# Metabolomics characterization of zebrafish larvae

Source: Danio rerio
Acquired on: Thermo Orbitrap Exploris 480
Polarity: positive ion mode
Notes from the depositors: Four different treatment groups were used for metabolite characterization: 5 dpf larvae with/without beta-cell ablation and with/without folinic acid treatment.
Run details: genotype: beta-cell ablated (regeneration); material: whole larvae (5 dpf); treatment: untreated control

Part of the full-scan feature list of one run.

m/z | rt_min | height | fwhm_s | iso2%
249.181 | 7.04 | 1.7e5 | 5 | -
407.118 | 7.04 | 7.9e4 | 3 | -
261.181 | 7.05 | 6.6e5 | 5 | -
119.084 | 7.05 | 6.0e5 | 7 | -
236.163 | 7.05 | 4.2e5 | 5 | -
287.062 | 7.05 | 1.7e5 | 5 | -
346.055 | 7.05 | 1.4e5 | 8 | -
200.077 | 7.05 | 1.3e5 | 3 | -
424.120 | 7.05 | 7.7e4 | 4 | -
295.129 | 7.06 | 5.2e5 | 7 | -
162.076 | 7.06 | 3.4e5 | 7 | -
153.055 | 7.06 | 2.9e5 | 7 | -
344.182 | 7.06 | 2.1e5 | 8 | -
300.108 | 7.06 | 1.3e5 | 9 | -
414.140 | 7.06 | 1.3e5 | 5 | -
90.055 | 7.06 | 1.2e5 | 13 | -
169.093 | 7.06 | 1.1e5 | 8 | -
177.055 | 7.06 | 7.8e4 | 3 | -
118.093 | 7.07 | 3.7e5 | 8 | -
149.060 | 7.07 | 3.1e5 | 7 | -
183.076 | 7.07 | 1.6e5 | 7 | -
329.182 | 7.07 | 1.1e5 | 4 | -
306.049 | 7.08 | 1.2e5 | 14 | -
213.089 | 7.08 | 8.0e4 | 3 | -
119.049 | 7.10 | 6.1e5 | 3 | -
296.084 | 7.10 | 4.6e5 | 3 | -
401.130 | 7.10 | 1.3e5 | 3 | -
280.049 | 7.10 | 1.0e5 | 5 | -
114.091 | 7.10 | 1.0e5 | 27 | -
159.113 | 7.10 | 1.0e5 | 18 | -
384.129 | 7.11 | 7.7e5 | 9 | -
361.140 | 7.11 | 3.0e5 | 5 | -
264.072 | 7.11 | 1.8e5 | 5 | -
286.107 | 7.11 | 1.5e5 | 5 | -
352.103 | 7.11 | 1.4e5 | 5 | -
360.213 | 7.11 | 1.1e5 | 9 | -
94.045 | 7.11 | 9.5e4 | 6 | -
166.054 | 7.11 | 8.8e4 | 8 | -
166.063 | 7.11 | 7.9e4 | 3 | -
110.071 | 7.12 | 7.4e5 | 5 | -
183.079 | 7.12 | 6.6e5 | 4 | -
150.112 | 7.12 | 5.7e5 | 3 | -
198.103 | 7.12 | 4.6e5 | 6 | -
839.186 | 7.12 | 4.5e5 | 4 | -
223.108 | 7.12 | 2.0e5 | 5 | -
107.049 | 7.12 | 1.9e5 | 5 | -
91.054 | 7.12 | 1.8e5 | 7 | -
512.308 | 7.12 | 1.6e5 | 11 | -
838.184 | 7.12 | 1.6e5 | 4 | -
206.081 | 7.12 | 1.4e5 | 7 | -
193.073 | 7.12 | 1.2e5 | 5 | -
124.024 | 7.12 | 1.1e5 | 43 | -
199.079 | 7.12 | 1.1e5 | 5 | -
201.095 | 7.12 | 9.5e4 | 4 | -
82.053 | 7.13 | 2.5e5 | 18 | -
95.049 | 7.13 | 1.3e5 | 5 | -
89.107 | 7.13 | 1.3e5 | 4 | -
127.020 | 7.13 | 1.1e5 | 4 | -
95.060 | 7.13 | 1.0e5 | 9 | -
95.115 | 7.13 | 1.0e5 | 6 | -
329.065 | 7.13 | 9.6e4 | 4 | -
202.072 | 7.13 | 7.9e4 | 7 | -
200.197 | 7.14 | 9.0e4 | 7 | -
682.140 | 7.15 | 4.4e5 | 3 | -
192.109 | 7.15 | 3.6e5 | 7 | -
334.140 | 7.15 | 2.8e5 | 6 | -
398.034 | 7.15 | 2.7e5 | 5 | -
387.036 | 7.15 | 2.4e5 | 4 | -
182.098 | 7.15 | 2.4e5 | 7 | -
807.154 | 7.15 | 2.3e5 | 3 | -
152.057 | 7.15 | 2.2e5 | 9 | -
523.049 | 7.15 | 2.0e5 | 5 | -
199.144 | 7.15 | 1.2e5 | 3 | -
157.064 | 7.15 | 8.9e4 | 3 | -
270.064 | 7.15 | 8.1e4 | 5 | -
148.004 | 7.16 | 4.8e5 | 6 | -
158.154 | 7.16 | 4.5e5 | 5 | -
795.170 | 7.16 | 3.9e5 | 5 | -
260.161 | 7.16 | 3.4e5 | 8 | -
174.113 | 7.16 | 2.7e5 | 7 | -
118.081 | 7.16 | 2.5e5 | 5 | -
253.032 | 7.16 | 2.3e5 | 4 | -
376.051 | 7.16 | 1.9e5 | 4 | -
332.182 | 7.16 | 1.8e5 | 9 | -
794.166 | 7.16 | 1.6e5 | 5 | -
167.059 | 7.16 | 1.3e5 | 5 | -
253.118 | 7.16 | 1.1e5 | 7 | -
626.081 | 7.16 | 1.1e5 | 3 | -
388.035 | 7.16 | 9.9e4 | 3 | -
90.091 | 7.16 | 9.1e4 | 65 | -
290.070 | 7.16 | 8.1e4 | 3 | -
230.044 | 7.16 | 7.6e4 | 5 | -
249.115 | 7.17 | 5.5e5 | 4 | -
239.106 | 7.17 | 5.0e5 | 6 | -
281.113 | 7.17 | 4.1e5 | 5 | -
501.066 | 7.17 | 1.9e5 | 4 | -
564.231 | 7.17 | 1.7e5 | 3 | -
243.134 | 7.17 | 1.6e5 | 5 | -
302.211 | 7.17 | 1.3e5 | 9 | -
335.092 | 7.17 | 1.2e5 | 8 | -
